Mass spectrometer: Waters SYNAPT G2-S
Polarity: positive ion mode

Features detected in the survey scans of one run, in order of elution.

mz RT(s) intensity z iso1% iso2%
165.990 774 4.2e2 - - -
102.954 774 3.9e2 - - -
173.081 774 3.7e2 - - -
818.649 774 2.8e2 - - -
663.450 776 4.7e2 - - -
869.621 776 4.2e2 - - -
686.199 776 3.3e2 - - -
773.533 776 2.8e2 - - -
818.355 778 4.3e2 - - -
772.608 778 4.1e2 - - -
819.622 778 4.0e2 - - -
88.004 781 4.7e2 - - -
231.133 781 4.5e2 - - -
926.683 781 4.0e2 - - -
229.119 781 3.3e2 - - -
651.444 781 3.2e2 - - -
938.660 783 3.9e2 - - -
859.605 783 3.3e2 - - -
875.686 785 4.5e2 - - -
744.578 785 4.5e2 - - -
620.513 785 3.1e2 - - -
979.665 787 4.7e2 - - -
133.063 787 4.0e2 - - -
602.519 787 2.7e2 - - -
911.646 789 4.5e2 - - -
690.587 789 4.3e2 - - -
717.553 789 4.2e2 - - -
701.550 789 4.2e2 - - -
818.632 789 4.1e2 - - -
840.284 789 3.5e2 - - -
935.723 789 3.0e2 - - -
689.526 791 4.4e2 - - -
521.380 791 4.4e2 - - -
789.578 791 4.1e2 - - -
78.999 791 3.8e2 - - -
593.335 791 3.5e2 - - -
1023.689 794 4.6e2 - - -
137.987 794 4.6e2 - - -
166.097 794 3.6e2 - - -
144.982 794 2.8e2 - - -
884.696 796 3.6e2 - - -
1007.700 799 4.6e2 - - -
696.572 799 4.4e2 - - -
139.086 799 3.3e2 - - -
901.412 801 4.6e2 - - -
103.955 801 4.5e2 - - -
99.512 801 3.9e2 - - -
914.657 803 4.5e2 - - -
337.232 803 4.4e2 - - -
772.613 808 4.6e2 - - -
750.616 808 4.5e2 - - -
971.720 808 4.3e2 - - -
876.691 808 3.2e2 - - -
787.539 810 4.5e2 - - -
857.586 810 4.4e2 - - -
477.354 810 3.3e2 - - -
818.644 812 4.7e2 - - -
896.751 812 4.4e2 - - -
869.607 812 3.8e2 - - -
982.695 812 3.7e2 - - -
271.097 814 4.6e2 - - -
809.556 814 4.1e2 - - -
859.603 814 3.9e2 - - -
947.680 816 4.7e2 - - -
595.524 816 4.4e2 - - -
867.598 816 4.3e2 - - -
818.355 816 3.7e2 - - -
152.101 816 3.6e2 - - -
955.750 820 4.1e2 - - -
245.150 822 3.9e2 - - -
823.308 822 3.7e2 - - -
771.537 824 4.7e2 - - -
874.615 824 4.6e2 - - -
457.288 824 4.1e2 - - -
767.570 824 4.0e2 - - -
793.590 826 4.6e2 - - -
846.679 826 3.9e2 - - -
120.055 828 3.9e2 - - -
824.602 828 3.7e2 - - -
780.631 830 4.1e2 - - -
857.676 830 3.7e2 - - -
650.641 833 3.3e2 - - -
152.081 835 4.7e2 - - -
857.579 835 4.1e2 - - -
203.103 835 3.4e2 - - -
154.097 841 4.6e2 - - -
636.493 845 4.7e2 - - -
867.702 845 4.4e2 - - -
922.759 845 4.2e2 - - -
819.644 847 4.5e2 - - -
612.179 847 4.1e2 - - -
731.575 849 3.9e2 - - -
614.443 851 4.5e2 - - -
975.698 851 4.3e2 - - -
512.281 853 4.2e2 - - -
847.594 855 4.6e2 - - -
